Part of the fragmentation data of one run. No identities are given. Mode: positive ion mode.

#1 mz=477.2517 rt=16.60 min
Intense:
203.179 257.080
Moderate:
107.086 109.101 133.097 147.118 204.183 258.083
Faint:
81.094 93.067 95.085 105.072 121.131 123.114 135.071 153.017 161.136 175.146 189.195 269.108 399.183 459.248 460.273

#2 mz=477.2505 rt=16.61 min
Intense:
203.180 257.081 258.086
Moderate:
81.069 109.101 147.116 175.146 204.184
Faint:
93.069 95.086 105.069 107.084 119.090 121.100 131.049 133.102 137.147 161.129 173.130 221.186 259.090 460.251 461.196

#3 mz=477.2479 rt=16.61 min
Intense:
203.178 257.080
Moderate:
95.087 107.085 109.101 147.114 161.130 204.182 258.083
Faint:
105.074 119.083 123.115 133.102 153.022 175.155 176.141 203.255 241.169 257.169 455.246

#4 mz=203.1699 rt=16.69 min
Intense:
67.055 69.070 79.054 81.069 93.070 95.086 105.067 107.085 109.101 121.102 135.115 149.131
Moderate:
77.037 83.086 91.054 97.097 119.087 123.119 133.104 147.116
Faint:
65.053 173.124 203.172

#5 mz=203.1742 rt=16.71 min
Intense:
67.053 79.054 81.070 91.054 93.070 95.086 107.084 109.101 121.100 123.116 149.133
Moderate:
69.070 77.040 83.087 97.099 105.072 119.089 133.099 135.119 147.116
Faint:
92.062 96.089 103.051 106.072 108.088 150.128

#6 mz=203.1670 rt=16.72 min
Intense:
67.053 79.055 81.070 93.070 95.085 107.086 109.103 121.100 123.116 149.133
Moderate:
69.069 77.039 91.055 92.056 105.069 119.085 133.099 135.116 147.112
Faint:
83.084 96.086 159.114 163.144

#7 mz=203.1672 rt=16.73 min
Intense:
67.054 79.054 81.070 93.069 95.085 105.070 107.085 109.102 121.102 123.116
Moderate:
69.068 77.035 83.086 91.056 97.100 119.083 133.102 135.115 145.100 147.115 149.132
Faint:
84.075 93.099 110.101 117.070 161.131

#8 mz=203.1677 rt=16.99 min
Intense:
67.053 79.054 81.069 91.056 93.070 95.085 105.070 107.088 109.101 119.085 121.099 133.102 147.118
Moderate:
69.069 77.039 83.085 92.058 96.089 106.071 123.118 131.083 135.119 145.102 149.130 161.131
Faint:
68.060 94.077 147.162

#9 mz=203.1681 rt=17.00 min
Intense:
67.054 69.068 79.053 81.070 91.055 93.070 95.086 105.070 107.085 109.102 119.085 121.101 133.105 147.116 161.135
Moderate:
65.041 77.038 94.074 96.092 110.103 120.096 123.118 135.113 145.101 148.122 149.135 159.118 162.136

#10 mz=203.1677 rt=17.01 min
Intense:
67.054 79.053 81.070 91.054 93.068 95.086 105.070 107.085 109.102 119.085 121.101 133.101 147.116 161.131
Moderate:
69.069 77.038 80.063 83.083 92.054 106.075 120.090 123.118 131.085 135.115 145.099 148.117 149.129 162.134

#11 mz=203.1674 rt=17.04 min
Intense:
67.053 79.054 81.070 91.055 93.070 95.085 105.070 107.086 109.100 119.088 121.100 133.103 147.116
Moderate:
69.070 77.037 106.074 117.069 120.089 123.116 131.084 134.108 135.115 145.099 146.106 148.117 149.132 161.133 162.132

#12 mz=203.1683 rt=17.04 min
Intense:
67.053 69.069 79.055 81.069 91.055 93.070 95.085 105.070 107.085 109.101 119.085 121.102 133.101 147.117 161.132
Moderate:
77.040 83.087 96.087 106.076 108.089 120.088 123.118 134.110 145.102 148.120 149.132 159.110 162.135

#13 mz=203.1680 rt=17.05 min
Intense:
67.054 79.053 81.069 91.054 93.070 95.087 105.070 107.085 109.101 119.085 121.100 133.101 147.117 161.134
Moderate:
69.072 77.040 94.072 96.090 108.091 120.090 122.105 123.117 135.116 145.101 148.122 149.131 162.135
Faint:
106.074

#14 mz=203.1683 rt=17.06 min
Intense:
67.054 79.053 81.070 91.054 93.071 95.086 105.070 107.086 109.101 119.086 121.101 133.101 147.116 161.131
Moderate:
65.038 69.071 77.037 80.059 94.070 106.075 117.072 120.090 123.117 135.121 148.119 149.130
Faint:
145.099 159.117

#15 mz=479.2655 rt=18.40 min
Intense:
269.080 283.097 357.208 461.266 462.268
Moderate:
95.085 131.056 179.032 270.080 284.095 309.118 324.678 358.209 358.276 463.278

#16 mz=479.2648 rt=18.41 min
Intense:
269.083 283.096 357.202 461.270 462.272
Moderate:
123.118 131.046 143.119 159.880 165.018 177.168 179.033 270.086 283.202 284.107 304.044 357.255 358.209 463.269

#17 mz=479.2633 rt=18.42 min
Intense:
269.081 283.099 357.209 461.269 462.275
Moderate:
109.101 179.037 205.048 255.129 270.080 284.103 326.130 358.198
Faint:
463.290

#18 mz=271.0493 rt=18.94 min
Intense:
123.008 178.135 253.056

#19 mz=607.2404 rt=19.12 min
Intense:
607.249
Faint:
121.093 547.232 579.271 580.310

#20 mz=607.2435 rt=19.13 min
Intense:
501.124 547.222 579.247

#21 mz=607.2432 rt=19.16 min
Intense:
607.251
Faint:
191.143 547.228 547.283 548.242 579.258 600.981

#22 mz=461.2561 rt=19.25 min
Intense:
269.080 283.096 284.096
Moderate:
81.071 109.100 123.115 135.108 149.132 165.020 179.027 207.165 270.070 285.092 295.094 296.165 297.100 309.105 323.120 385.009

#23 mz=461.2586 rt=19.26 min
Intense:
269.081 283.094 284.100 461.264
Moderate:
123.118 149.138 165.020 179.035 270.087 295.091 309.109
Faint:
95.085 109.103 111.108 121.108 135.115 166.052 193.059 205.191 223.058 337.135 353.158 363.157

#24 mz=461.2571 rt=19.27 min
Intense:
269.082 283.096 284.100
Moderate:
109.102 165.015 179.031 270.089 295.097 309.118
Faint:
83.085 95.088 123.118 149.060 151.142 166.028 182.132 191.034 223.056 281.022 337.149 357.259 419.818

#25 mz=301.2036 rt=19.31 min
Intense:
149.095
Moderate:
79.050 93.068 121.103 131.086
Faint:
95.083 150.103

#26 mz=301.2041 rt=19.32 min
Intense:
149.095
Moderate:
93.072 98.109 105.069 131.087 150.099
Faint:
132.116

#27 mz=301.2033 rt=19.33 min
Intense:
149.097
Moderate:
93.032 93.069 105.069 107.086 121.099 150.096
Faint:
79.053 91.053 131.088

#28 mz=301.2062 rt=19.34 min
Intense:
149.096
Moderate:
93.035 93.070 105.070 107.050 121.065 121.102 150.102
Faint:
79.057 107.084 131.079

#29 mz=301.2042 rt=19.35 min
Intense:
149.095
Moderate:
79.054 93.035 93.069 105.069 109.099 121.100 131.088 135.118 150.095 165.124

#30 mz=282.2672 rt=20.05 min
Intense:
69.070 71.086 81.069 83.084 85.102 86.061 93.071 95.085 97.064 97.101 100.075 107.085 111.078 111.114 121.101 135.116
Moderate:
67.059 79.054 83.049 98.101 109.101 114.090 125.095 128.107 142.128 149.134 241.280 282.271

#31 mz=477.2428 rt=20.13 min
Intense:
257.083
Moderate:
81.069 95.088 107.091 119.086 121.102 127.070 133.095 137.132 153.014 163.145 187.096 203.181 231.064 245.080 258.087 269.081 297.254 311.145 335.123 349.154 475.241 477.244

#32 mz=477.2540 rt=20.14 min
Intense:
257.081
Moderate:
93.072 95.088 96.087 105.066 107.084 109.102 133.104 137.093 161.133 165.016 175.156 203.179 204.187 258.086 269.080 335.132 336.133 349.131
Faint:
94.073 135.152 239.063 475.246

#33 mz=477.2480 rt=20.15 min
Intense:
257.078
Moderate:
119.093 121.111 133.100 147.114 161.133 175.148 203.182 258.086 335.125
Faint:
93.067 269.083 457.239

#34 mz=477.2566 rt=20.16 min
Intense:
257.080
Moderate:
105.072 109.099 119.083 121.101 125.058 163.143 203.176 258.079 269.073 336.135
Faint:
81.072 95.088 107.081 147.114 373.085 475.242

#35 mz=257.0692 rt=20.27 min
Intense:
131.048 153.019
Moderate:
67.019 68.996 81.043 103.052 109.035 154.022
Faint:
125.016 159.131 165.065 199.104

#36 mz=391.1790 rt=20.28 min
Intense:
109.103 165.019 269.080 335.134 376.258
Moderate:
81.071 93.071 105.069 107.081 123.111 124.120 135.116 219.059 231.060 232.064 270.087 283.092 287.128 295.091 307.078 311.125 312.140 336.130
Faint:
177.061 309.117

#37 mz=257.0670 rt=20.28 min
Intense:
131.048 153.018
Moderate:
103.052 154.023 171.027
Faint:
67.018 69.997 97.026 111.004 132.052 173.095 215.068 220.018

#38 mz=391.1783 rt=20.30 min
Intense:
109.102 165.019 269.078 270.084 376.257
Moderate:
81.069 82.071 93.068 107.081 135.116 166.021 179.032 231.069 268.932 283.092 287.127 311.122 323.125 335.127 336.128
Faint:
123.140 167.023 191.033 194.047 207.085 232.066 297.104 349.133

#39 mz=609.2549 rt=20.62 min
Intense:
531.242 559.256 591.260 592.296

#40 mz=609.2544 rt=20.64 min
Intense:
591.245 592.268
Moderate:
416.168 531.233 593.239

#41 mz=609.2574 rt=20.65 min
Intense:
591.255 592.255
Moderate:
419.192 531.248 559.237 577.322 591.400 593.292

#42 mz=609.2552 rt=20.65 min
Intense:
591.255 592.277
Moderate:
249.182 531.231 559.271 592.340 593.257 599.315

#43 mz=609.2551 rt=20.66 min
Intense:
531.216 591.257 592.262
Moderate:
376.235 531.276 559.229 560.231 593.615

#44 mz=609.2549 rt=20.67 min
Intense:
591.250 592.263
Moderate:
217.183 531.229 531.338 559.244 593.235

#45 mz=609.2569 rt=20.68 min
Intense:
559.237 591.266 592.252
Moderate:
167.012 449.381 515.246 516.446 531.242 532.272 593.272 593.332 602.983

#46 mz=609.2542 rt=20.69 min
Intense:
591.249 592.253
Moderate:
531.264 549.396 559.220 581.703 593.266

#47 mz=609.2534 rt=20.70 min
Intense:
531.231 559.227 591.257 592.259 592.315
Moderate:
477.290 547.485 550.282 559.299

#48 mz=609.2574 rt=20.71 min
Intense:
609.265
Moderate:
591.258 592.253
Faint:
95.093 531.212 591.152 592.334 592.408

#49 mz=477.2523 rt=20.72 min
Intense:
257.080
Moderate:
153.018 203.177 258.085
Faint:
81.068 95.085 109.109 123.116 133.100 135.114 147.117 154.025 161.133 204.188 256.063 259.081 270.066 297.099 459.251 460.247 477.254

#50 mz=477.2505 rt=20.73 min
Intense:
257.082
Moderate:
203.178 258.081 459.249
Faint:
81.072 91.049 109.098 121.097 123.112 131.053 153.018 158.992 191.078 204.178 237.171 247.172 259.099 269.084 355.182

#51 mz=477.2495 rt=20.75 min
Intense:
257.080
Moderate:
153.020 203.180 203.214 258.083
Faint:
95.086 107.086 131.046 147.117 204.180 215.056 255.068 257.182 259.090 459.249 460.261 477.255

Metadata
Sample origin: Eremophila flaccida
Mass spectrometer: micrOTOF-Q II
Run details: material: leaf extract; phylogenetic clade: h11; setting: eremean
Project: Plant tribe Myoporeae: 291 species and subspecies
